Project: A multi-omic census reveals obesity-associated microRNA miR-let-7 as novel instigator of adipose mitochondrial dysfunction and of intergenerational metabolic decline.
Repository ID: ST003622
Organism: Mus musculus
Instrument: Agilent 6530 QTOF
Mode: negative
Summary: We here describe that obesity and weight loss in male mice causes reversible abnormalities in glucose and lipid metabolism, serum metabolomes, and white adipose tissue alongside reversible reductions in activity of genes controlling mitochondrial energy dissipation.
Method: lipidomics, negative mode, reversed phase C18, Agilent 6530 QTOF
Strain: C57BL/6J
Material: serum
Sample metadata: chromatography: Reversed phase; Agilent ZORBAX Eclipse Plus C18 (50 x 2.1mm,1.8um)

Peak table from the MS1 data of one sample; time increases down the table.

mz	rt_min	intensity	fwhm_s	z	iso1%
220.996	9.80	1.7e3	5	-	-
240.094	9.80	1.3e3	8	-	-
225.018	9.80	1.6e3	13	-	-
390.003	9.80	1.3e3	9	-	-
159.110	9.80	1.2e3	10	-	-
155.027	9.81	1.5e3	4	-	-
203.026	9.81	1.5e3	19	-	-
284.988	9.81	1.2e3	10	-	-
581.032	9.81	1.2e3	5	-	-
423.131	9.82	1.5e3	18	-	-
240.981	9.82	1.3e3	5	-	-
580.393	9.82	1.1e3	32	-	-
401.132	9.83	1.1e3	14	-	-
102.931	9.83	1.1e3	22	-	-
792.855	9.83	1.1e3	31	-	-
695.004	9.84	2.1e3	111	-	-
499.170	9.84	1.3e3	39	-	-
113.070	9.85	2.6e3	17	-	-
159.076	9.85	2.2e3	34	-	-
297.082	9.85	1.6e3	16	-	-
965.998	9.85	1.3e3	30	-	-
202.034	9.85	1.2e3	4	-	-
233.030	9.85	1.7e3	23	-	-
656.891	9.85	1.1e3	6	-	-
783.015	9.86	1.4e3	5	-	-
241.215	9.87	1.1e3	31	-	-
221.000	9.88	1.6e3	4	-	-
663.006	9.88	1.1e3	3	-	-
154.999	9.89	2.4e3	3	-	-
271.086	9.89	1.1e3	6	-	-
560.991	9.90	1.5e3	88	-	-
441.250	9.90	1.1e3	18	-	-
321.003	9.90	2.4e3	3	-	-
307.026	9.90	1.4e3	30	-	-
375.177	9.90	1.4e3	49	-	-
301.006	9.90	1.4e3	22	-	-
687.006	9.90	1.3e3	38	-	-
367.007	9.90	1.1e3	4	-	-
523.001	9.91	1.7e3	99	-	-
142.114	9.91	1.3e3	4	-	-
234.975	9.91	1.3e3	24	-	-
100.999	9.92	2.2e3	3	-	-
487.303	9.92	1.2e3	71	-	-
389.024	9.92	1.1e3	5	-	-
160.058	9.92	1.1e3	9	-	-
220.997	9.93	1.7e3	4	-	-
192.959	9.94	1.1e3	16	-	-
309.173	9.95	2.1e3	51	-	-
297.084	9.95	1.7e3	7	-	-
288.011	9.95	1.7e3	5	-	-
340.124	9.95	1.6e3	43	-	-
382.129	9.95	1.1e3	16	-	-
389.029	9.96	1.5e3	11	-	-
982.997	9.96	1.3e3	3	-	-
499.037	9.96	1.2e3	4	-	-
381.225	9.96	1.1e3	17	-	-
686.998	9.97	1.2e3	5	-	-
859.007	9.97	1.2e3	97	-	-
217.122	9.98	2.4e3	5	-	-
150.998	9.99	1.5e3	81	-	-
269.241	9.99	1.1e3	4	-	-
363.248	9.99	1.1e3	25	-	-
447.031	10.00	1.9e3	7	-	-
378.098	10.00	1.1e3	14	-	-
604.998	10.00	1.3e3	21	-	-
421.156	10.01	1.7e3	15	-	-
642.999	10.01	1.5e3	6	-	-
777.007	10.02	1.7e3	87	-	-
478.989	10.02	1.5e3	45	-	-
227.200	10.02	1.3e3	39	-	-
780.740	10.02	1.1e3	10	-	-
203.027	10.03	1.7e3	14	-	-
499.168	10.04	1.3e3	15	-	-
553.028	10.04	1.0e3	11	-	-
288.016	10.05	1.8e3	5	-	-
724.995	10.05	1.2e3	96	-	-
605.008	10.05	1.1e3	3	-	-
253.217	10.05	2.5e3	15	-	-
182.988	10.06	1.5e3	11	-	-
489.283	10.06	1.3e3	13	-	-
159.110	10.06	1.2e3	5	-	-
220.998	10.07	1.5e3	7	-	-
297.083	10.07	1.5e3	10	-	-
745.008	10.07	1.2e3	6	-	-
217.122	10.08	2.4e3	3	-	-
415.306	10.08	1.2e3	77	-	-
195.081	10.08	1.2e3	4	-	-
179.055	10.09	1.5e3	4	-	-
581.030	10.09	1.3e3	10	-	-
1037.011	10.09	1.1e3	19	-	-
915.008	10.09	1.1e3	56	-	-
382.131	10.09	1.1e3	10	-	-
240.978	10.09	1.6e3	27	-	-
352.211	10.10	1.3e3	28	-	-
1046.916	10.10	1.2e3	6	-	-
769.004	10.10	1.1e3	19	-	-
531.001	10.11	2.4e3	157	-	-
695.013	10.11	1.6e3	2	-	-
299.142	10.11	1.5e3	6	-	-
139.006	10.11	1.4e3	8	-	-
146.967	10.11	1.3e3	9	-	-
101.018	10.12	1.5e3	6	-	-
396.984	10.12	1.1e3	20	-	-
225.997	10.13	1.2e3	6	-	-
240.096	10.14	1.4e3	23	-	-
499.169	10.14	1.3e3	35	-	-
282.974	10.14	1.3e3	28	-	-
724.996	10.14	1.3e3	20	-	-
192.958	10.14	1.2e3	25	-	-
233.030	10.14	1.1e3	4	-	-
487.300	10.14	1.1e3	6	-	-
159.108	10.14	1.2e3	3	-	-
253.031	10.16	1.8e3	29	-	-
366.997	10.16	1.6e3	4	-	-
169.059	10.16	1.1e3	6	-	-
101.002	10.17	2.3e3	9	-	-
423.125	10.17	1.3e3	4	-	-
643.217	10.17	1.2e3	75	-	-
288.011	10.18	1.9e3	5	-	-
983.006	10.18	1.7e3	13	-	-
203.029	10.18	1.6e3	10	-	-
454.117	10.18	1.4e3	60	-	-
478.990	10.18	1.4e3	10	-	-
233.027	10.18	1.3e3	3	-	-
219.007	10.19	1.6e3	15	-	-
489.284	10.19	1.5e3	49	-	-
389.027	10.19	1.5e3	7	-	-
301.009	10.19	1.3e3	7	-	-
456.021	10.19	1.1e3	23	-	-
307.999	10.19	1.3e3	16	-	-
471.026	10.19	1.2e3	9	-	-
401.136	10.20	1.2e3	9	-	-
146.971	10.21	1.1e3	8	-	-
155.004	10.22	2.7e3	4	-	-
356.965	10.22	1.6e3	37	-	-
390.002	10.22	1.6e3	26	-	-
859.007	10.22	1.2e3	16	-	-
238.997	10.23	1.8e3	24	-	-
778.760	10.23	1.2e3	8	1	55
389.023	10.24	1.3e3	2	-	-
195.085	10.24	1.0e3	3	-	-
794.757	10.24	2.0e3	7	1	50
253.029	10.24	1.6e3	5	-	-
838.783	10.24	1.3e3	7	1	52
269.243	10.24	1.3e3	8	-	-
826.996	10.24	1.1e3	18	-	-
217.121	10.25	2.5e3	8	-	-
150.999	10.25	1.4e3	47	-	-
234.975	10.25	1.4e3	23	-	-
182.990	10.25	1.2e3	19	-	-
181.069	10.26	1.4e3	16	-	-
381.226	10.26	1.2e3	28	-	-
128.033	10.26	1.0e3	25	-	-
387.187	10.27	1.9e3	3	-	-
378.098	10.27	1.0e3	13	-	-
482.150	10.28	1.6e3	145	-	-
142.116	10.28	1.3e3	13	-	-
471.028	10.28	1.3e3	8	-	-
504.131	10.28	1.1e3	66	-	-
279.233	10.29	2.0e3	4	-	-
219.005	10.29	1.6e3	4	-	-
240.981	10.29	1.4e3	5	-	-
179.057	10.29	1.8e3	22	-	-
220.996	10.29	1.7e3	5	-	-
908.995	10.29	1.1e3	28	-	-
397.225	10.29	1.0e3	16	-	-
892.830	10.30	1.5e3	8	1	66
225.994	10.30	1.3e3	12	-	-
159.110	10.30	1.3e3	5	-	-
553.027	10.30	1.2e3	12	-	-
100.998	10.31	2.0e3	5	-	-
365.024	10.32	2.4e3	5	1	30
155.025	10.32	1.7e3	3	-	-
469.208	10.32	1.3e3	9	-	-
483.136	10.32	1.1e3	13	-	-
423.129	10.33	1.7e3	22	-	-
202.030	10.33	1.3e3	10	-	-
493.023	10.33	1.1e3	10	-	-
225.018	10.34	1.8e3	10	-	-
554.008	10.34	1.2e3	43	-	-
171.099	10.34	1.1e3	5	-	-
337.228	10.35	1.4e3	48	-	-
274.963	10.35	1.3e3	64	-	-
381.158	10.35	1.1e3	4	-	-
382.132	10.35	1.1e3	10	-	-
848.982	10.35	1.1e3	84	-	-
155.005	10.36	2.8e3	11	-	-
663.019	10.36	1.1e3	7	-	-
139.007	10.36	1.1e3	10	-	-
301.006	10.37	1.7e3	14	-	-
622.000	10.37	1.0e3	15	-	-
269.245	10.38	1.4e3	4	-	-
772.998	10.38	1.3e3	54	-	-
732.990	10.38	1.1e3	18	-	-
220.998	10.38	1.9e3	70	-	-
1037.001	10.38	1.1e3	10	-	-
130.944	10.39	1.3e3	39	-	-
487.304	10.39	1.3e3	16	-	-
288.014	10.40	2.0e3	8	-	-
520.967	10.40	1.8e3	32	-	-
